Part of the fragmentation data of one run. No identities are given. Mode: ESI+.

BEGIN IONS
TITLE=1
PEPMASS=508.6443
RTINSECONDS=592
158.970 48
177.113 34
232.131 44
256.296 36
256.304 26
306.892 58
341.206 42
371.169 30
373.917 28
437.230 30
439.213 28
475.318 34
492.548 100
505.283 48
506.348 29
END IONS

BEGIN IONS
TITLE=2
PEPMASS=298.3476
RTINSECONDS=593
120.900 77
184.881 85
185.885 70
236.943 100
239.234 87
257.985 70
279.137 87
283.170 83
END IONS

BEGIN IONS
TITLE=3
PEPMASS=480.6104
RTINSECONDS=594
123.118 69
133.982 92
158.961 73
183.071 75
231.086 96
242.286 75
265.963 82
347.284 94
437.023 69
437.339 77
441.303 77
442.301 75
460.276 88
477.315 65
478.316 100
END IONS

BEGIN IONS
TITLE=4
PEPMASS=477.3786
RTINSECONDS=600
125.054 50
153.053 100
154.064 62
171.063 61
184.896 97
187.097 42
190.122 49
264.925 42
265.172 58
303.127 41
403.430 42
428.107 46
441.757 44
444.302 48
444.798 82
450.998 47
474.819 51
475.108 43
END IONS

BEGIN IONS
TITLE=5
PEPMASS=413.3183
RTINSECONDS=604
156.990 56
177.137 40
215.097 48
229.064 46
245.049 46
290.033 52
299.118 53
301.148 84
339.143 60
372.177 40
375.026 40
393.377 45
395.371 53
410.470 53
411.233 41
411.279 51
411.472 100
413.323 75
END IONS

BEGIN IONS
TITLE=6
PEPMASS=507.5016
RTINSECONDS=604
122.104 98
139.147 93
239.924 77
247.213 71
270.314 79
270.972 75
280.285 100
285.301 84
287.140 68
356.876 68
390.238 66
407.193 80
437.188 79
439.147 66
498.351 66
504.331 82
505.327 75
505.391 82
END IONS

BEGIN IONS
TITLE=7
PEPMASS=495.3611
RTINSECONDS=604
166.087 13
172.114 16
188.103 14
226.950 100
243.280 11
281.155 15
285.806 16
294.933 15
322.183 12
341.853 11
350.264 11
359.252 12
362.930 15
453.779 13
455.319 11
463.333 16
493.316 22
493.550 11
END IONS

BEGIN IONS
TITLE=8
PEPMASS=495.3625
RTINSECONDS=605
104.878 19
133.092 18
158.963 18
226.951 100
282.097 18
292.969 19
340.677 21
362.918 22
392.715 17
394.859 22
415.296 20
424.176 19
455.309 18
463.282 33
463.783 19
469.824 23
472.797 18
493.552 20
END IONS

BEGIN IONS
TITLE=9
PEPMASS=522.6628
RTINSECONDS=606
130.160 50
157.130 71
184.886 91
254.142 58
268.299 41
270.274 46
270.317 100
281.105 46
355.201 41
363.205 41
393.216 48
411.860 42
453.784 42
487.294 53
507.285 46
519.822 65
520.324 72
520.580 70
END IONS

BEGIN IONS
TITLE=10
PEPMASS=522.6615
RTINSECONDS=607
156.069 50
184.890 56
187.070 66
269.301 47
307.297 51
346.235 58
349.181 51
413.267 57
414.295 66
451.369 100
452.383 55
453.375 68
487.329 57
501.284 56
513.869 51
519.845 50
520.326 50
520.584 55
END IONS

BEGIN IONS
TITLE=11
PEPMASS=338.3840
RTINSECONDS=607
97.098 15
114.093 19
125.131 14
142.126 21
150.138 16
152.151 14
169.151 15
179.009 17
182.885 14
185.191 16
198.180 16
226.213 14
247.251 16
254.279 21
268.261 21
303.304 21
321.312 100
326.183 14
END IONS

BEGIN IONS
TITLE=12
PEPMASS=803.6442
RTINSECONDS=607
111.111 6
301.139 9
302.145 12
309.036 6
329.888 6
331.215 6
413.267 100
414.268 30
447.897 6
469.259 6
520.590 7
545.444 6
603.957 7
667.120 6
687.734 6
733.720 8
799.459 7
801.558 6
END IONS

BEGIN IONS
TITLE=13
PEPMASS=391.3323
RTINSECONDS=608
99.857 24
143.088 18
149.024 100
151.027 24
167.036 27
189.084 21
216.920 18
261.130 22
267.270 16
279.150 13
309.817 16
331.172 18
359.894 18
389.106 15
389.181 50
389.394 19
END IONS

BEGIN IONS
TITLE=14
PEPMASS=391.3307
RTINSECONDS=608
113.128 22
120.985 26
124.089 23
133.087 22
149.022 100
150.024 54
167.033 40
226.948 24
252.874 25
263.135 27
275.888 24
279.157 50
305.072 26
322.967 22
341.361 22
344.172 26
389.194 30
389.304 30
END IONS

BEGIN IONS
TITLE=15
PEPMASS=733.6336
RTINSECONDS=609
158.962 42
200.876 40
226.948 100
236.133 38
242.931 44
254.980 50
279.164 33
288.156 36
320.817 34
362.925 34
363.930 35
391.275 83
392.278 64
447.903 37
544.803 36
656.370 34
730.825 51
731.436 69
END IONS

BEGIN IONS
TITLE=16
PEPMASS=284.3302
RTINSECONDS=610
69.087 68
107.968 62
109.104 62
135.120 100
143.045 69
154.918 65
172.906 54
185.115 90
195.183 62
200.197 65
215.054 76
239.773 59
265.257 63
266.272 68
267.283 51
282.214 57
282.288 63
END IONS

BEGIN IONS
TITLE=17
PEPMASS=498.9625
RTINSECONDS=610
130.160 10
156.141 11
158.968 11
172.112 9
194.089 8
226.951 100
228.959 9
252.884 11
294.938 20
362.929 15
395.180 8
398.141 8
442.289 9
457.280 8
463.270 9
495.575 9
496.321 24
497.243 14
END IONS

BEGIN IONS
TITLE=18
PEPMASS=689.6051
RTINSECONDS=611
158.967 68
226.948 100
265.956 58
276.950 74
281.947 55
301.184 70
311.290 58
314.889 68
362.937 59
420.888 56
430.933 61
469.933 94
475.284 58
552.868 81
554.779 70
557.008 65
620.407 56
657.921 74
END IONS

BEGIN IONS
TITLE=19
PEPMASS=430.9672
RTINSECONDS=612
97.100 8
158.965 30
165.089 9
182.095 8
184.890 9
198.845 8
226.951 100
227.958 8
228.953 10
259.323 8
265.960 8
297.099 9
320.866 8
415.253 11
427.278 13
428.288 20
429.229 8
429.321 20
END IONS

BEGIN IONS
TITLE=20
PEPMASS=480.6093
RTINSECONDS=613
129.990 43
141.131 41
158.962 42
247.085 46
257.302 39
268.270 41
276.954 60
287.143 43
290.943 41
297.154 58
308.191 42
395.160 44
413.292 62
414.271 52
432.240 41
441.284 100
477.287 49
478.370 44
END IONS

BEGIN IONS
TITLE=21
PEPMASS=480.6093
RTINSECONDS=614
127.145 38
166.088 35
255.867 35
256.301 61
265.977 56
268.302 47
276.950 41
294.084 38
310.311 38
343.227 36
374.264 38
399.245 36
434.282 38
436.969 45
441.292 100
477.187 39
477.304 45
478.788 55
END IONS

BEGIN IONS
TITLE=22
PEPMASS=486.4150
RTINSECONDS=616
133.083 49
144.075 60
158.967 58
189.051 47
200.958 48
216.920 100
218.926 52
226.948 50
247.082 49
262.109 59
263.112 70
265.964 45
271.191 71
274.953 44
443.311 49
470.437 53
483.274 55
484.312 50
END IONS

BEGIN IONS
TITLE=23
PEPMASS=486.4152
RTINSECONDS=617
129.981 44
158.958 51
197.970 57
226.954 100
261.124 53
263.112 48
282.810 47
319.141 68
374.234 76
415.272 46
427.285 56
441.272 66
451.819 49
458.216 46
458.336 52
483.191 53
483.353 62
483.541 46
END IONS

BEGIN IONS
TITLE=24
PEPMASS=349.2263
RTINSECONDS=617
157.080 87
158.962 80
214.112 67
218.178 85
318.160 85
346.657 100
347.031 93
347.135 69
347.175 93
END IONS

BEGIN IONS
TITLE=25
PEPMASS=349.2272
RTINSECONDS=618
140.106 40
239.869 56
244.881 42
250.267 41
265.973 34
266.243 34
274.957 36
306.275 43
307.258 36
309.362 34
310.346 39
347.071 26
347.128 100
347.195 96
END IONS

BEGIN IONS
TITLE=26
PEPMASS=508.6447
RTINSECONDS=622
127.035 93
133.090 100
140.960 65
173.022 85
201.028 77
213.167 68
215.086 77
226.953 83
230.920 67
238.902 72
256.301 72
259.083 87
259.106 65
270.319 77
421.232 65
422.322 82
475.799 72
492.432 70
END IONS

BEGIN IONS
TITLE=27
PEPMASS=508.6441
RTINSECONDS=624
133.083 46
144.075 49
173.106 56
226.955 100
235.176 44
256.298 80
269.987 45
271.313 44
371.168 66
381.226 44
433.751 49
437.227 43
441.253 51
441.297 72
471.142 42
491.427 44
505.319 73
505.365 57
END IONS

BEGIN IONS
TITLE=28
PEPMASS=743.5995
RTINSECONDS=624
133.982 45
155.089 50
158.959 75
191.104 60
218.923 56
226.953 58
243.945 45
311.301 43
359.245 44
362.936 44
386.904 42
404.928 45
469.923 100
531.357 51
566.882 44
726.510 45
741.424 47
741.981 44
END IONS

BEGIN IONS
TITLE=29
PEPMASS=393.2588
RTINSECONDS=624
149.021 73
161.807 69
170.110 75
242.921 71
248.988 100
315.165 87
323.017 81
362.174 79
391.214 81
END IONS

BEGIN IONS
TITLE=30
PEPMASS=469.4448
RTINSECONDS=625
130.993 32
142.137 34
153.051 27
191.098 29
200.945 27
222.970 31
226.955 31
253.137 28
265.964 37
352.805 29
399.186 43
410.186 27
427.276 94
428.311 34
466.526 100
466.840 42
467.323 55
467.532 58
END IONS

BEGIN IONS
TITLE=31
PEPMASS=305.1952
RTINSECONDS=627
149.030 71
177.092 75
205.109 62
212.232 66
228.098 100
237.863 75
240.038 86
258.190 77
303.108 62
303.161 82
303.229 64
END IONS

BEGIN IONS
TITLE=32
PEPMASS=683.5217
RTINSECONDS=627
133.087 89
150.126 77
158.964 89
174.940 87
197.973 75
249.151 100
284.855 94
402.816 91
409.159 91
456.846 77
473.092 79
509.314 81
546.035 87
546.142 81
566.896 77
598.341 77
612.418 79
681.424 94
END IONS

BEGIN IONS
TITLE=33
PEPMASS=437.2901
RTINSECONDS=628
149.025 56
157.083 63
191.035 68
211.080 68
226.952 63
300.701 51
301.201 51
320.865 69
333.207 54
346.246 49
364.260 57
388.856 53
395.180 53
398.081 65
402.237 56
406.170 51
434.273 52
435.286 100
END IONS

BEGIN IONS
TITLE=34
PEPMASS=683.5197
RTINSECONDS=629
162.940 49
200.104 52
214.118 49
217.096 55
226.948 100
263.157 48
270.985 56
294.928 52
300.173 52
305.169 63
306.885 54
394.891 57
494.570 51
507.259 52
529.308 51
603.419 51
679.928 61
681.476 75
END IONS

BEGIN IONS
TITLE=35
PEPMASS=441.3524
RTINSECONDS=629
215.054 54
218.920 49
271.152 63
303.901 68
306.892 42
315.161 57
320.856 60
333.287 71
438.243 100
438.397 49
438.497 63
439.245 63
439.282 49
END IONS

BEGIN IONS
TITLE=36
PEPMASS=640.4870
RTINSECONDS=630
185.112 45
192.934 45
213.112 52
226.955 89
255.253 63
270.160 48
283.262 100
284.267 49
309.982 46
430.929 65
437.352 45
442.774 48
442.883 45
445.270 54
503.018 68
569.316 75
606.904 50
637.294 51
END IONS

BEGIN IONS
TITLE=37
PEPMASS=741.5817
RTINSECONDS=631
226.953 100
237.198 55
265.965 53
309.901 50
320.859 43
345.210 55
358.992 50
362.935 55
420.900 49
423.791 45
430.914 73
469.919 82
476.265 43
566.924 43
664.496 43
674.413 49
685.476 42
739.471 91
END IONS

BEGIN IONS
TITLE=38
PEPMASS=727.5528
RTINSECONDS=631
158.966 59
226.950 59
311.262 62
311.929 78
362.935 71
471.176 61
483.020 65
498.898 59
592.808 100
593.958 58
639.446 58
641.355 58
685.430 87
686.434 62
708.481 58
710.586 58
725.364 62
725.419 68
END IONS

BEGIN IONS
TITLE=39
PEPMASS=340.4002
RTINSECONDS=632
103.036 100
155.022 71
163.098 73
171.030 96
185.885 88
192.904 84
203.062 84
207.140 84
270.975 76
271.113 84
272.133 86
296.063 88
326.182 73
334.072 94
338.271 84
END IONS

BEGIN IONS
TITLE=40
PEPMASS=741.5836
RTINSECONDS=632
158.958 40
200.966 34
265.961 56
320.870 39
334.814 34
404.927 72
472.899 63
541.815 52
571.105 36
603.347 44
603.966 33
605.934 37
611.447 36
685.429 35
737.496 43
738.508 41
739.471 100
739.602 33
END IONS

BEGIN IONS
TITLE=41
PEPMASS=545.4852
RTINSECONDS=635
120.985 56
121.062 66
125.106 65
182.896 69
226.950 100
319.154 69
343.127 58
344.197 59
361.185 70
421.276 68
430.915 68
481.260 99
481.926 68
510.343 76
511.835 77
529.371 69
543.269 59
543.344 65
END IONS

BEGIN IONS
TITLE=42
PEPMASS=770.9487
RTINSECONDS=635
158.962 43
215.147 12
226.950 100
227.961 9
265.953 11
275.108 10
294.930 16
362.926 35
430.912 23
441.295 13
469.925 13
481.376 10
498.899 45
501.915 9
566.889 34
567.897 11
746.789 9
767.507 20
END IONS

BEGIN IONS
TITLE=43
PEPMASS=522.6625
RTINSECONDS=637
144.144 40
184.888 49
186.887 44
188.061 40
254.144 46
270.311 100
282.324 46
320.866 58
341.110 41
388.855 69
431.759 41
440.699 55
441.295 43
442.297 41
455.298 56
519.310 41
519.399 46
520.319 47
END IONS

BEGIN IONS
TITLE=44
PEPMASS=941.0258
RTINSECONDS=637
158.974 8
226.950 36
233.123 7
259.913 7
265.962 10
270.981 7
345.006 8
465.228 13
491.908 9
496.926 7
521.952 8
522.594 100
523.599 41
525.612 8
534.630 7
567.103 7
770.837 7
938.509 7
END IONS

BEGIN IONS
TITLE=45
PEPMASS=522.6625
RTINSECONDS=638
129.986 49
184.889 100
191.106 79
270.320 87
271.870 53
288.930 56
318.877 55
320.860 54
330.314 62
386.919 51
388.989 53
391.217 54
395.167 50
480.513 64
503.299 55
520.271 68
520.307 50
520.598 67
END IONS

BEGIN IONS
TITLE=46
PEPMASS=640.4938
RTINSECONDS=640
149.130 25
158.968 37
226.949 43
227.960 30
256.233 27
283.263 100
291.214 28
297.006 27
362.926 33
369.891 31
371.178 32
439.155 32
441.301 25
474.187 29
498.911 27
569.314 25
570.316 29
637.494 32
END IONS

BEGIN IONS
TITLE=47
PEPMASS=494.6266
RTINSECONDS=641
151.007 25
158.962 55
221.137 24
226.949 100
242.279 34
246.210 24
294.936 29
372.164 23
373.713 29
453.762 24
455.308 26
456.309 36
462.935 26
463.265 26
481.368 23
491.286 26
492.293 54
492.831 31
END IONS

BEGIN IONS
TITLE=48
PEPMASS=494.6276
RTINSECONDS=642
158.960 43
189.103 35
193.167 25
226.951 100
228.200 26
271.322 27
294.942 27
358.962 41
405.187 28
407.044 28
424.016 25
427.313 28
451.214 40
453.785 30
477.251 25
485.736 30
492.316 47
492.438 29
END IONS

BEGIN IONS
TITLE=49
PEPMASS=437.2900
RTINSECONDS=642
109.102 61
135.004 57
184.888 100
226.947 67
230.255 78
239.145 63
252.879 64
308.882 60
320.867 61
361.420 63
369.134 54
369.178 64
371.165 60
393.196 69
399.205 55
434.275 67
435.218 85
435.293 60
END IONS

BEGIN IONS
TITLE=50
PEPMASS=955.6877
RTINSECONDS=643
123.116 51
158.962 52
200.952 44
226.952 100
266.928 45
266.970 47
317.280 45
347.929 53
365.126 52
430.915 45
498.909 53
506.411 45
523.294 49
532.884 45
626.852 47
627.874 48
766.590 47
804.849 47
END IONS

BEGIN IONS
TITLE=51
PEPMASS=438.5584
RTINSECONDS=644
121.106 72
173.079 67
189.021 63
214.270 67
234.115 51
242.284 86
242.932 48
282.739 56
296.371 54
316.152 48
335.167 47
351.117 57
352.386 49
371.156 100
372.156 49
373.163 47
374.171 81
436.161 48
END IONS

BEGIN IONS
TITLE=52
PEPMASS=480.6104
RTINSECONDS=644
141.135 6
158.963 6
204.127 5
205.032 6
210.132 7
226.952 5
238.259 7
256.298 7
271.319 8
277.696 6
346.879 8
441.294 100
442.303 29
443.302 14
460.280 6
475.301 7
477.307 6
478.151 6
END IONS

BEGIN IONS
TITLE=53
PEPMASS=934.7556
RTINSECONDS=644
133.982 22
158.962 26
175.955 32
226.952 100
320.865 31
362.926 46
471.250 27
489.242 25
505.359 22
522.598 48
523.121 22
527.304 33
566.880 22
622.808 22
675.342 29
676.367 25
764.415 23
796.768 27
END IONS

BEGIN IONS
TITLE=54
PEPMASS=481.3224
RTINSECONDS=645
171.108 4
175.954 5
184.888 5
201.073 5
209.035 4
242.933 5
265.960 4
271.316 5
284.811 4
296.899 4
329.161 4
339.022 5
343.131 4
348.256 5
438.509 4
441.296 100
442.298 21
479.310 5
END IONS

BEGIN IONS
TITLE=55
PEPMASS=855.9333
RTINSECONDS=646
158.962 5
226.951 8
438.501 14
439.509 4
441.297 100
442.299 13
443.300 4
853.622 3
END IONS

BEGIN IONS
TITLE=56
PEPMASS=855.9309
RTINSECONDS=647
226.952 14
227.951 5
239.927 3
255.944 3
388.852 3
438.505 19
439.506 10
440.503 7
441.297 100
441.490 3
442.298 16
498.219 4
583.874 4
853.592 4
END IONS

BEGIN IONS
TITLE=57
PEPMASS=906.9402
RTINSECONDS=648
133.101 11
195.008 10
226.950 100
227.957 18
230.149 10
265.962 25
284.267 13
362.923 16
430.917 11
441.298 11
494.565 25
498.907 11
634.870 18
635.900 10
703.874 10
770.846 24
903.568 35
904.574 25
END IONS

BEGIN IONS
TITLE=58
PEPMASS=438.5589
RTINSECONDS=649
142.170 44
151.073 55
165.010 47
184.893 60
214.249 50
215.258 49
236.993 47
242.274 73
251.124 46
253.872 57
268.935 79
301.177 47
371.169 96
371.259 48
373.167 44
406.214 100
435.228 47
436.217 91
END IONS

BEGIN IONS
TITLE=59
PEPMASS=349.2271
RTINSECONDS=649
157.093 65
181.132 73
218.180 42
238.914 48
347.172 52
347.258 100
END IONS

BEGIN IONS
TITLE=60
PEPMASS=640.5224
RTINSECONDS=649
128.951 43
216.926 46
224.163 50
226.950 100
283.264 66
284.258 67
311.290 44
412.305 45
430.400 44
430.905 85
504.938 50
507.132 54
507.913 54
569.320 53
573.525 47
606.385 48
638.382 59
638.602 94
END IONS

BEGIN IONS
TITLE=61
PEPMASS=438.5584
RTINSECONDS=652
103.040 60
185.889 46
197.978 45
200.095 55
240.269 47
242.290 100
270.284 61
272.034 48
300.128 64
301.143 47
315.154 83
316.172 46
322.177 46
323.915 46
380.119 55
406.182 49
409.360 47
436.665 46
END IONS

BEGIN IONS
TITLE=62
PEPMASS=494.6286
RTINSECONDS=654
158.964 28
219.256 8
226.951 100
242.283 11
243.285 16
265.954 8
270.317 17
331.035 9
362.926 30
391.167 10
428.145 8
430.929 9
436.480 8
447.233 9
449.399 8
455.313 98
456.318 24
463.274 9
END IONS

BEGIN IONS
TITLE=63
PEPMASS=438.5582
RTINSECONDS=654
134.100 59
165.017 65
186.116 84
199.173 87
203.130 67
214.256 76
226.952 90
287.143 65
302.990 73
315.069 59
315.152 75
316.848 67
321.863 100
357.158 73
372.975 73
406.222 75
410.319 97
434.095 59
END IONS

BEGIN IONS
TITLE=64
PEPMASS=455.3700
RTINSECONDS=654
120.983 81
139.107 70
194.866 93
237.075 84
252.872 81
283.262 77
315.160 86
353.284 61
371.160 68
384.969 61
385.195 100
386.239 72
389.170 84
413.255 63
419.260 68
436.948 74
452.312 89
453.314 67
END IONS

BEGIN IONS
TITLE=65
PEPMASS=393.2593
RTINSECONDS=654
90.974 50
128.139 67
129.983 64
149.018 57
158.961 100
164.142 51
167.033 55
187.054 46
187.953 66
223.098 83
325.141 50
327.121 54
333.200 70
353.168 46
354.950 57
379.359 47
390.266 62
391.186 72
END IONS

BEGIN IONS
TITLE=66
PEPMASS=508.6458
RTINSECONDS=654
129.988 27
155.069 31
158.966 29
163.080 36
179.148 30
226.955 52
315.193 31
333.167 27
422.220 36
437.252 27
439.160 46
441.296 100
442.299 69
443.287 56
475.276 27
505.347 41
505.375 31
506.600 28
END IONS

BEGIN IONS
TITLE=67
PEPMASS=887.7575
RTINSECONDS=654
133.101 9
226.953 28
270.985 9
273.099 8
284.915 8
336.934 9
355.160 8
356.046 9
362.921 13
377.079 9
455.312 100
456.314 28
457.320 14
458.349 10
495.565 11
753.823 10
770.895 9
885.807 9
END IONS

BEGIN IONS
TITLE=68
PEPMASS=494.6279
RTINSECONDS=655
158.963 17
226.951 72
242.284 23
263.167 10
270.312 40
294.937 12
362.926 36
374.703 11
409.164 13
427.286 12
430.920 10
435.336 11
447.372 10
455.311 100
455.389 11
456.318 47
456.387 11
492.302 14
END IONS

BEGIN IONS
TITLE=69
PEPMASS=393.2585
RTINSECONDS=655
149.022 52
150.023 43
158.963 100
172.068 41
191.927 59
242.846 50
271.077 67
313.140 45
323.035 63
324.134 88
329.162 44
346.784 42
349.178 43
367.210 53
391.186 57
END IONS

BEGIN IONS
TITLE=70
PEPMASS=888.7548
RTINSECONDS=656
132.993 13
171.004 11
226.950 36
245.112 11
247.865 12
294.945 12
349.807 11
362.925 20
364.926 11
388.845 11
388.872 16
431.913 12
441.292 14
455.313 100
456.318 40
457.271 12
504.929 10
566.878 12
END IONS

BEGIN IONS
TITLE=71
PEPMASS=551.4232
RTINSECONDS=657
125.053 48
155.064 46
171.062 49
173.074 46
186.078 47
194.994 55
265.964 66
282.315 47
287.150 46
298.341 47
299.340 54
378.887 61
456.272 50
464.525 77
481.255 100
520.336 55
536.489 56
549.354 47
END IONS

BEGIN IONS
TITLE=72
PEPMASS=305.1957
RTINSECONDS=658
154.203 73
197.981 75
303.109 85
303.152 100
END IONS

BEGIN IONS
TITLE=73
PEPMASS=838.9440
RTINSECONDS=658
158.964 14
200.949 9
226.950 100
233.194 9
265.964 12
266.974 9
294.937 12
362.924 30
404.319 10
430.908 25
498.895 15
566.889 35
634.873 17
636.330 10
702.859 18
771.492 9
809.021 11
836.729 10
END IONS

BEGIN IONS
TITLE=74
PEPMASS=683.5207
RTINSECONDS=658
158.967 88
226.948 83
232.981 88
251.130 83
271.191 85
281.255 88
284.808 88
293.211 87
320.869 100
337.262 81
343.231 90
416.798 83
439.205 83
450.931 100
520.567 79
566.900 90
601.153 94
637.425 90
END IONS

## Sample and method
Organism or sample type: Cyanobacteria
MS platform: maXis
Study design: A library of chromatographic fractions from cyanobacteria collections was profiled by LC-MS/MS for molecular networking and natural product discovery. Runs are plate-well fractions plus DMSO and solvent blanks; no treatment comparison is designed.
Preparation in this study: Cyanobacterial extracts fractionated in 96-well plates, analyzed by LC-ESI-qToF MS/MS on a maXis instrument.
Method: LC-ESI-qToF MS/MS, maXis
Study: Cyanobacteria
